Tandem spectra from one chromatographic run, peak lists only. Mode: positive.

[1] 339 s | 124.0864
mz: [105.9521, 124.0872]
intensity: [0.09, 1.00]

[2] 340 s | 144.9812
mz: [85.0412, 121.9672, 131.9613, 144.9837]
intensity: [0.12, 1.00, 0.09, 0.60]

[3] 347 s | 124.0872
mz: [123.0918, 123.9652, 124.0403, 124.0882]
intensity: [0.04, 0.55, 0.25, 1.00]

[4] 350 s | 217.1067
mz: [111.0409, 146.8399, 175.9441, 217.1054]
intensity: [0.17, 0.03, 0.07, 1.00]

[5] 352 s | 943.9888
mz: [284.1540, 287.0320, 347.0332, 416.9290, 417.1605, 420.1584, 700.0693, 734.9911, 771.1987, 882.9804, 885.1254, 907.0354, 925.4759, 943.9958]
intensity: [0.04, 0.05, 0.05, 0.04, 0.07, 0.02, 0.03, 0.03, 0.09, 0.07, 0.03, 0.03, 0.03, 1.00]

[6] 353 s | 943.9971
mz: [83.0499, 325.2406, 369.3377, 386.1902, 395.2347, 471.7619, 586.0075, 626.0391, 684.9305, 691.0551, 867.0875, 887.0526, 905.0448, 943.9897]
intensity: [0.06, 0.04, 0.04, 0.07, 0.03, 0.05, 0.04, 0.02, 0.03, 0.06, 0.06, 0.03, 0.03, 1.00]

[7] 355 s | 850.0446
mz: [228.9046, 339.9416, 431.9496, 434.1351, 439.9929, 451.9530, 469.9659, 471.9682, 543.9757, 675.9841, 808.0034, 809.0115, 809.0553, 850.0494]
intensity: [0.05, 0.06, 0.11, 0.05, 0.05, 0.06, 0.05, 0.10, 0.04, 0.09, 1.00, 0.12, 0.04, 0.27]

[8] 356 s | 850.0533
mz: [262.0250, 267.0029, 319.9375, 431.9469, 436.9405, 451.9498, 504.0166, 524.9860, 563.9657, 675.9678, 676.0010, 808.0002, 809.0153, 850.0433]
intensity: [0.06, 0.06, 0.07, 0.13, 0.07, 0.06, 0.06, 0.06, 0.10, 0.16, 0.16, 1.00, 0.26, 0.62]

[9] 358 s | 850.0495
mz: [236.9541, 245.9408, 246.9197, 288.0008, 299.9403, 319.9348, 329.9649, 471.9566, 472.9300, 696.0151, 789.9930, 808.0030, 809.0168, 850.0511]
intensity: [0.06, 0.06, 0.04, 0.06, 0.06, 0.08, 0.04, 0.08, 0.04, 0.06, 0.08, 1.00, 0.21, 0.52]

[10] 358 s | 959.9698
mz: [164.9290, 358.9123, 362.4095, 543.0254, 605.7017, 646.5599, 723.2993, 727.0027, 874.9171, 888.0063, 902.9269, 943.0958, 957.9777, 959.9615]
intensity: [0.28, 0.17, 0.12, 0.16, 0.14, 0.15, 0.14, 0.15, 0.15, 0.21, 0.15, 0.22, 0.30, 1.00]

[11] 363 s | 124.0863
mz: [123.0826, 123.5991, 124.0392, 124.0876, 124.1707, 124.1915]
intensity: [0.07, 0.06, 0.29, 1.00, 0.05, 0.07]

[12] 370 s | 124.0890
mz: [107.0631, 124.0862]
intensity: [0.12, 1.00]

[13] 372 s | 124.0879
mz: [97.0970, 121.9690, 124.0868]
intensity: [0.07, 0.11, 1.00]

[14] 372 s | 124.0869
mz: [123.0944, 123.9610, 124.0434, 124.0875]
intensity: [0.08, 0.08, 0.13, 1.00]

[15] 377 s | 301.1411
mz: [80.9473, 182.9962, 187.0663, 211.0978, 245.0876, 258.2453, 266.9213, 282.2916, 299.0947, 299.1945, 301.1438]
intensity: [0.11, 0.03, 0.17, 0.11, 0.07, 0.06, 0.10, 0.12, 0.11, 0.19, 1.00]

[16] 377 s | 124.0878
mz: [105.9542, 124.0863]
intensity: [0.19, 1.00]

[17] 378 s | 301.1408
mz: [140.0764, 140.1479, 171.0993, 182.0837, 183.0547, 225.8774, 283.2316, 301.1368]
intensity: [0.09, 0.13, 0.07, 0.07, 0.07, 0.08, 0.18, 1.00]

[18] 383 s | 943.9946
mz: [114.8904, 305.2386, 308.9634, 367.7495, 455.0165, 533.4608, 535.0268, 612.4683, 616.9194, 717.0281, 905.7151, 943.9892]
intensity: [0.05, 0.04, 0.03, 0.04, 0.09, 0.03, 0.02, 0.03, 0.05, 0.01, 0.01, 1.00]

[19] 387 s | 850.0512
mz: [132.9957, 202.0440, 215.0036, 299.9240, 374.7430, 431.9631, 543.9675, 563.9639, 583.9876, 648.8140, 675.9858, 808.0037, 808.9949, 850.0523]
intensity: [0.07, 0.07, 0.06, 0.08, 0.06, 0.06, 0.09, 0.08, 0.09, 0.06, 0.19, 1.00, 0.19, 0.42]

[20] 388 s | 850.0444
mz: [243.9325, 254.9697, 299.9348, 319.9367, 471.9593, 543.9391, 563.9677, 564.9609, 583.9639, 676.9836, 807.9949, 808.9925, 809.9933, 850.0470]
intensity: [0.04, 0.05, 0.08, 0.07, 0.07, 0.04, 0.05, 0.04, 0.04, 0.05, 1.00, 0.18, 0.06, 0.41]

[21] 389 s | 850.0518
mz: [232.9186, 236.9576, 267.9589, 319.9393, 338.0992, 349.9886, 368.9768, 543.9700, 563.9702, 675.9766, 806.9906, 808.0003, 809.0058, 850.0492]
intensity: [0.06, 0.08, 0.06, 0.09, 0.06, 0.06, 0.06, 0.08, 0.06, 0.19, 0.10, 1.00, 0.23, 0.66]

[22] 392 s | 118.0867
mz: [98.9983, 118.0879]
intensity: [0.11, 1.00]

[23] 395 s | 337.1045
mz: [269.0911, 335.1701, 335.2374, 335.2663, 337.1006]
intensity: [0.21, 0.05, 0.17, 0.18, 1.00]

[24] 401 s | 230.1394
mz: [162.9987, 193.1186, 230.1380]
intensity: [0.16, 0.26, 1.00]

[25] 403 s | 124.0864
mz: [123.0764, 123.0880, 123.9645, 124.0402, 124.0876]
intensity: [0.09, 0.05, 0.33, 0.09, 1.00]

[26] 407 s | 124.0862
mz: [83.0624, 124.0862]
intensity: [0.16, 1.00]

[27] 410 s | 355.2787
mz: [101.0470, 197.0786, 211.0866, 295.2855, 297.1999, 313.2968, 318.7746, 331.2237, 331.2701, 331.3036, 332.2912, 340.8302, 353.2798, 355.2806]
intensity: [0.08, 0.07, 0.07, 0.08, 0.06, 0.09, 0.07, 0.06, 0.06, 0.29, 0.06, 0.08, 0.13, 1.00]

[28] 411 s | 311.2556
mz: [91.0520, 156.9469, 177.0783, 270.3027, 271.2608, 271.3138, 309.1301, 309.2108, 311.2518]
intensity: [0.17, 0.12, 0.04, 0.10, 0.16, 0.04, 0.17, 0.12, 1.00]

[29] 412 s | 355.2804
mz: [125.0607, 297.1629, 313.2906, 313.3220, 325.3152, 329.8777, 330.1889, 331.2980, 331.3293, 331.8862, 353.2630, 355.2761]
intensity: [0.19, 0.14, 0.20, 0.07, 0.17, 0.05, 0.10, 0.46, 0.13, 0.17, 0.21, 1.00]

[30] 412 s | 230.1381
mz: [89.0600, 184.0402, 230.1405]
intensity: [0.15, 0.18, 1.00]

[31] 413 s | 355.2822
mz: [181.1380, 196.8662, 245.2192, 313.1829, 313.3000, 329.2749, 331.3039, 332.3067, 333.3028, 353.1471, 355.2798]
intensity: [0.16, 0.10, 0.09, 0.11, 0.07, 0.06, 0.16, 0.21, 0.11, 0.12, 1.00]

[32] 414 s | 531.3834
mz: [213.9257, 217.0392, 255.1232, 349.1694, 406.8358, 413.2576, 415.8945, 453.2833, 498.2809, 515.3024, 529.3372, 531.3849]
intensity: [0.02, 0.02, 0.02, 0.04, 0.04, 0.05, 0.05, 0.01, 0.03, 0.04, 0.04, 1.00]

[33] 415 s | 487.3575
mz: [164.9236, 263.0512, 287.1967, 319.1086, 325.1511, 367.1861, 375.1665, 376.1843, 431.2331, 485.3227, 487.3613]
intensity: [0.06, 0.11, 0.06, 0.12, 0.08, 0.04, 0.08, 0.04, 0.06, 0.10, 1.00]

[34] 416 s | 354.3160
mz: [117.0740, 118.0320, 135.0867, 175.1071, 207.1051, 230.1322, 231.1398, 286.9671, 297.1305, 313.2953, 331.2988, 332.3330, 349.3075, 354.3145]
intensity: [0.33, 0.22, 0.31, 0.27, 0.23, 0.20, 0.42, 0.20, 0.19, 0.38, 1.00, 0.33, 0.14, 0.70]

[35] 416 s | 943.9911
mz: [253.1331, 289.9109, 407.2307, 420.8051, 457.2031, 458.0854, 460.1759, 505.1361, 567.1234, 583.0111, 729.0554, 830.9161, 931.2294, 943.9921]
intensity: [0.12, 0.13, 0.06, 0.09, 0.17, 0.11, 0.04, 0.12, 0.08, 0.08, 0.06, 0.04, 0.09, 1.00]

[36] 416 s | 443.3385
mz: [115.0434, 219.0324, 323.2423, 326.7348, 328.7482, 397.1709, 425.2660, 425.3757, 441.3039, 443.3341]
intensity: [0.12, 0.18, 0.10, 0.06, 0.11, 0.13, 0.06, 0.03, 0.12, 1.00]

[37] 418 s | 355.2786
mz: [117.0772, 131.0892, 135.0903, 247.0501, 313.2963, 314.2887, 331.2966, 332.2953, 333.2996, 352.8559, 355.2773]
intensity: [0.18, 0.21, 0.14, 0.15, 0.14, 0.10, 0.56, 0.14, 0.13, 0.11, 1.00]

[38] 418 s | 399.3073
mz: [174.0385, 182.0224, 210.1131, 362.2975, 397.1004, 397.2739, 399.3046]
intensity: [0.12, 0.04, 0.09, 0.14, 0.05, 0.07, 1.00]

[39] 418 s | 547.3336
mz: [207.1321, 230.0592, 263.0493, 319.1076, 375.1669, 376.1809, 431.2335, 432.2318, 487.2935, 488.2840, 489.3052, 502.0176, 504.3201, 509.2730]
intensity: [0.09, 0.07, 0.54, 0.26, 1.00, 0.10, 0.46, 0.10, 0.79, 0.14, 0.06, 0.10, 0.07, 0.23]

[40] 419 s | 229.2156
mz: [89.0612, 126.0990, 148.0918, 173.1611, 229.2186]
intensity: [0.23, 0.15, 0.22, 0.16, 1.00]

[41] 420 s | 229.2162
mz: [83.0878, 111.0803, 229.2189]
intensity: [0.12, 0.14, 1.00]

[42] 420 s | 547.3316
mz: [263.0447, 264.0399, 319.1100, 320.1150, 359.1983, 375.1730, 376.1706, 431.2321, 432.2300, 487.2954, 488.2962, 509.2726, 524.2875, 547.3280]
intensity: [0.52, 0.11, 0.70, 0.25, 0.13, 0.81, 0.15, 0.60, 0.24, 1.00, 0.50, 0.83, 0.10, 0.13]

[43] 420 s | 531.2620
mz: [214.8361, 237.1078, 263.0539, 289.1060, 315.2263, 322.1197, 336.8657, 375.1490, 375.1869, 431.2327, 487.2997, 515.2277, 528.4978, 529.2896]
intensity: [0.51, 0.86, 0.48, 0.69, 0.60, 0.69, 0.45, 0.53, 1.00, 0.49, 0.78, 0.66, 0.70, 0.49]

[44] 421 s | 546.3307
mz: [138.9100, 263.0507, 271.9648, 319.1082, 375.1700, 376.1748, 431.2240, 431.2499, 432.2509, 434.2582, 487.2955, 488.3035, 509.2712, 509.3123]
intensity: [0.08, 0.25, 0.08, 0.36, 0.46, 0.08, 0.36, 0.28, 0.11, 0.08, 1.00, 0.22, 0.18, 0.09]

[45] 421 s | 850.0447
mz: [87.0419, 159.8415, 236.9565, 317.9864, 543.9543, 563.9659, 568.8389, 628.2167, 806.5156, 806.5897, 807.9977, 809.0168, 810.0013, 850.0361]
intensity: [0.08, 0.08, 0.10, 0.06, 0.12, 0.13, 0.08, 0.09, 0.08, 0.07, 1.00, 0.14, 0.13, 0.30]

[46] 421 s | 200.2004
mz: [175.9460, 181.1600, 200.2042]
intensity: [0.11, 0.05, 1.00]

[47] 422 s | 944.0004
mz: [222.1549, 244.8889, 245.0510, 317.2054, 531.2282, 568.9568, 572.8110, 824.2664, 902.9860, 943.9961]
intensity: [0.04, 0.03, 0.10, 0.03, 0.05, 0.09, 0.06, 0.11, 0.05, 1.00]

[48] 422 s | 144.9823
mz: [103.9533, 121.9656, 122.9655, 144.9810]
intensity: [0.13, 1.00, 0.07, 0.86]

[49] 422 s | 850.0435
mz: [227.9283, 236.9673, 247.9279, 308.9735, 395.2648, 523.9620, 531.2477, 548.9443, 656.0331, 675.9952, 696.0163, 808.0023, 809.0101, 847.5735]
intensity: [0.06, 0.07, 0.07, 0.06, 0.06, 0.06, 0.07, 0.06, 0.07, 0.10, 0.11, 1.00, 0.28, 0.10]

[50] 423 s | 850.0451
mz: [176.0294, 256.9710, 299.9090, 319.9530, 389.9753, 431.9456, 515.9634, 531.2703, 543.9626, 675.9831, 805.5251, 807.9919, 808.9974, 850.0527]
intensity: [0.07, 0.05, 0.05, 0.09, 0.06, 0.10, 0.05, 0.05, 0.06, 0.25, 0.05, 1.00, 0.22, 0.38]

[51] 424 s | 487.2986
mz: [227.0817, 240.9677, 263.0504, 264.0526, 319.1057, 375.1756, 376.1695, 376.1962, 431.1559, 431.2265, 432.4781, 485.1139]
intensity: [0.30, 0.13, 0.87, 0.47, 1.00, 0.82, 0.19, 0.20, 0.10, 0.82, 0.05, 0.82]

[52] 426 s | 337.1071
mz: [174.9494, 175.1064, 214.0220, 299.1602, 301.1834, 335.1759, 335.2181, 335.2839]
intensity: [0.77, 0.75, 0.74, 0.94, 0.47, 0.46, 1.00, 0.74]

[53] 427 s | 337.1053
mz: [217.0438, 254.1392, 277.2112, 298.2130, 315.9172, 319.1041, 319.2939, 321.3109, 322.2767, 335.1940, 335.2192]
intensity: [0.56, 0.39, 0.44, 0.49, 0.80, 0.56, 0.59, 1.00, 0.33, 0.39, 0.66]

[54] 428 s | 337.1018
mz: [158.1715, 205.2001, 213.1114, 216.8269, 248.1339, 278.2343, 278.9724, 293.1338, 300.9097, 319.1729, 335.1804, 335.2133]
intensity: [0.65, 1.00, 0.71, 0.91, 0.86, 0.52, 0.56, 0.57, 0.62, 0.65, 0.57, 0.75]

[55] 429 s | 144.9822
mz: [103.9566, 117.9577, 121.9650, 122.9685, 123.9647, 131.9588, 144.9803]
intensity: [0.14, 0.03, 0.77, 0.07, 0.03, 0.07, 1.00]

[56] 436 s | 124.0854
mz: [123.0811, 123.9646, 124.0373, 124.0879]
intensity: [0.06, 0.17, 0.06, 1.00]

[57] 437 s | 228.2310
mz: [141.9995, 228.2338]
intensity: [0.09, 1.00]

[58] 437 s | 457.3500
mz: [101.0562, 164.9338, 254.8177, 321.0205, 339.1579, 412.2733, 413.2675, 437.3556, 455.2232, 457.3536]
intensity: [0.22, 0.30, 0.21, 0.17, 0.16, 0.22, 0.18, 0.17, 0.21, 1.00]

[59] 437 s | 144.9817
mz: [103.9552, 117.0212, 121.9663, 123.9647, 131.9659, 144.9809]
intensity: [0.16, 0.03, 0.81, 0.06, 0.16, 1.00]

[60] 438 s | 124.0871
mz: [123.0893, 123.9617, 124.0402, 124.0871, 124.1283]
intensity: [0.15, 0.11, 0.11, 1.00, 0.02]

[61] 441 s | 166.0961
mz: [108.0538, 124.0867, 149.0245, 166.0967]
intensity: [0.21, 0.27, 0.20, 1.00]

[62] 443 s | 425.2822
mz: [175.0435, 183.0633, 223.0872, 224.1227, 272.0682, 280.1486, 290.0300, 301.1558, 333.0898, 378.8192, 389.0660, 423.3001, 425.2878]
intensity: [0.01, 0.02, 0.01, 0.02, 0.02, 0.01, 0.01, 0.02, 0.01, 0.02, 0.01, 0.01, 1.00]

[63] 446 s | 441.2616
mz: [204.0628, 225.2255, 246.2182, 253.1014, 267.2659, 284.1916, 323.1432, 380.2384, 439.1919, 441.2635]
intensity: [0.13, 0.11, 0.17, 0.20, 0.10, 0.11, 0.12, 0.10, 0.09, 1.00]

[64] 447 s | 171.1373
mz: [102.0569, 153.0876, 171.1393]
intensity: [0.15, 0.16, 1.00]

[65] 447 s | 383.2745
mz: [209.1743, 338.3408, 340.2170, 381.2637, 381.3309, 383.2782]
intensity: [0.12, 0.10, 0.08, 0.05, 0.08, 1.00]

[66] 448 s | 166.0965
mz: [80.9458, 124.0882, 125.0870, 166.0994]
intensity: [0.26, 0.53, 0.05, 1.00]

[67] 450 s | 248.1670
mz: [97.0588, 124.0865, 125.0890, 127.1309, 189.1141, 206.1397, 229.2282, 248.1665]
intensity: [0.04, 1.00, 0.42, 0.07, 0.25, 0.20, 0.33, 0.46]

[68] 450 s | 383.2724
mz: [80.9510, 257.1238, 281.1179, 319.2941, 325.2124, 361.2232, 364.9889, 381.1887, 381.2931, 383.2763]
intensity: [0.19, 0.26, 0.14, 0.13, 0.17, 0.18, 0.17, 0.08, 0.24, 1.00]

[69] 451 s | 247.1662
mz: [107.9678, 112.9004, 124.0856, 189.1422, 201.0494, 210.1612, 230.1341, 247.1633]
intensity: [0.09, 0.11, 1.00, 0.05, 0.06, 0.12, 0.06, 0.54]

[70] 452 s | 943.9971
mz: [145.0895, 195.0951, 242.9414, 261.1676, 312.7721, 574.8737, 627.0161, 628.7183, 939.6431]
intensity: [1.00, 0.56, 0.35, 0.73, 0.69, 0.42, 0.18, 0.38, 0.45]

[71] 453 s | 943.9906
mz: [203.1273, 339.2926, 455.8810, 588.0709, 941.2404, 943.9874]
intensity: [0.20, 0.13, 0.08, 0.24, 0.13, 1.00]

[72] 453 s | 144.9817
mz: [103.9576, 121.9665, 122.9716, 123.9632, 131.9623, 144.9811]
intensity: [0.09, 1.00, 0.06, 0.06, 0.23, 0.91]

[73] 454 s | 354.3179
mz: [95.0159, 99.0633, 125.1349, 135.1170, 139.1508, 147.0818, 221.1223, 230.1397, 293.1268, 313.2903, 331.3030, 332.3040, 349.3086, 354.3156]
intensity: [0.13, 0.10, 0.16, 0.10, 0.15, 0.12, 0.15, 0.11, 0.10, 0.13, 0.48, 0.17, 0.14, 1.00]

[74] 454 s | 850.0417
mz: [230.1520, 236.9539, 299.9258, 498.9878, 563.9592, 583.9796, 675.9748, 693.9826, 695.9789, 789.9941, 807.9900, 808.9881, 809.0554, 850.0436]
intensity: [0.07, 0.09, 0.12, 0.08, 0.08, 0.10, 0.26, 0.11, 0.14, 0.09, 1.00, 0.13, 0.08, 0.44]

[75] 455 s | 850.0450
mz: [223.9372, 255.0569, 325.2052, 357.9201, 431.9433, 458.2801, 563.9764, 568.0003, 675.9719, 807.7766, 807.9980, 808.9835, 809.9712, 850.0510]
intensity: [0.06, 0.09, 0.05, 0.05, 0.07, 0.05, 0.09, 0.05, 0.07, 0.05, 1.00, 0.28, 0.08, 0.41]

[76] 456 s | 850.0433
mz: [203.1344, 206.8873, 264.9318, 312.9712, 317.9454, 319.9242, 340.9075, 415.1668, 500.9994, 675.9716, 807.9993, 808.9682, 809.0054, 850.0388]
intensity: [0.08, 0.09, 0.10, 0.08, 0.09, 0.08, 0.10, 0.08, 0.07, 0.11, 1.00, 0.12, 0.25, 0.53]

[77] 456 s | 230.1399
mz: [229.0907, 229.2083, 230.0576, 230.1375]
intensity: [0.22, 0.22, 0.04, 1.00]

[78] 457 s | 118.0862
mz: [80.9398, 118.0866]
intensity: [0.06, 1.00]

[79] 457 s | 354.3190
mz: [129.0677, 151.1495, 207.0975, 223.0901, 313.1524, 313.1767, 313.2862, 329.2851, 331.2983, 333.0873, 333.3134, 349.3096, 352.3437, 354.3192]
intensity: [0.24, 0.31, 0.20, 0.12, 0.17, 0.34, 0.31, 0.25, 1.00, 0.09, 0.15, 0.17, 0.15, 0.78]

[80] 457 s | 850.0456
mz: [211.0993, 212.9108, 224.0574, 277.9653, 299.9202, 319.9354, 370.9841, 429.9460, 431.9778, 543.9583, 675.9793, 807.9976, 808.9958, 850.0511]
intensity: [0.06, 0.06, 0.06, 0.06, 0.09, 0.06, 0.05, 0.06, 0.05, 0.05, 0.18, 1.00, 0.20, 0.54]

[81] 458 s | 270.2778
mz: [89.0609, 111.1194, 121.0995, 227.1505, 230.2133, 253.0024, 270.2813]
intensity: [0.11, 0.06, 0.08, 0.03, 0.06, 0.07, 1.00]

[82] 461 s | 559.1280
mz: [223.0689, 224.0656, 227.0572, 231.0918, 241.0677, 275.1288, 371.1017, 372.1035, 430.2112, 518.9672, 518.9990, 522.1273, 557.4120, 559.1332]
intensity: [0.15, 0.08, 0.09, 0.09, 0.09, 0.08, 0.12, 0.10, 0.10, 0.07, 0.13, 0.07, 0.08, 1.00]

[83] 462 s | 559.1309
mz: [167.0893, 229.0280, 300.0533, 351.1811, 360.0663, 372.1001, 391.8057, 497.3163, 541.4598, 559.1344]
intensity: [0.08, 0.04, 0.05, 0.04, 0.07, 0.05, 0.06, 0.07, 0.05, 1.00]

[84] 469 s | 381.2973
mz: [203.1194, 279.2110, 325.1632, 338.3483, 363.2264, 363.3815, 381.2943]
intensity: [0.06, 0.08, 0.07, 0.16, 0.04, 0.03, 1.00]

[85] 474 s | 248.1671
mz: [107.9530, 124.0874, 148.0844, 165.1072, 206.1452, 248.1677]
intensity: [0.12, 1.00, 0.12, 0.11, 0.05, 0.14]

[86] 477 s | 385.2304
mz: [109.1043, 153.1251, 269.8617, 315.2323, 338.3411, 341.3541, 342.8386, 353.1802, 383.1991, 383.2747, 383.3212]
intensity: [0.44, 0.50, 0.27, 0.26, 0.95, 0.41, 0.08, 0.31, 0.19, 1.00, 0.53]

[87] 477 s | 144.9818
mz: [103.9543, 121.9657, 131.9618, 144.9813]
intensity: [0.08, 0.84, 0.11, 1.00]

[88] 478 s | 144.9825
mz: [103.9551, 121.9651, 131.9613, 144.9803]
intensity: [0.10, 1.00, 0.19, 0.73]

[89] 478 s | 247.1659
mz: [124.0873, 125.0935, 158.0808, 189.1181, 206.1438]
intensity: [1.00, 0.07, 0.12, 0.08, 0.15]

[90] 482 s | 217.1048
mz: [151.9439, 171.9407, 181.1539, 217.1078]
intensity: [0.14, 0.09, 0.04, 1.00]

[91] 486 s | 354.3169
mz: [97.0556, 99.0672, 124.0922, 135.0882, 147.0814, 162.0983, 197.0680, 277.1762, 313.2885, 317.1797, 331.2994, 332.3094, 350.3328, 354.3212]
intensity: [0.09, 0.10, 0.08, 0.06, 0.05, 0.05, 0.08, 0.08, 0.09, 0.08, 0.59, 0.16, 0.08, 1.00]

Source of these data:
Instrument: maXis
Run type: blank
Project: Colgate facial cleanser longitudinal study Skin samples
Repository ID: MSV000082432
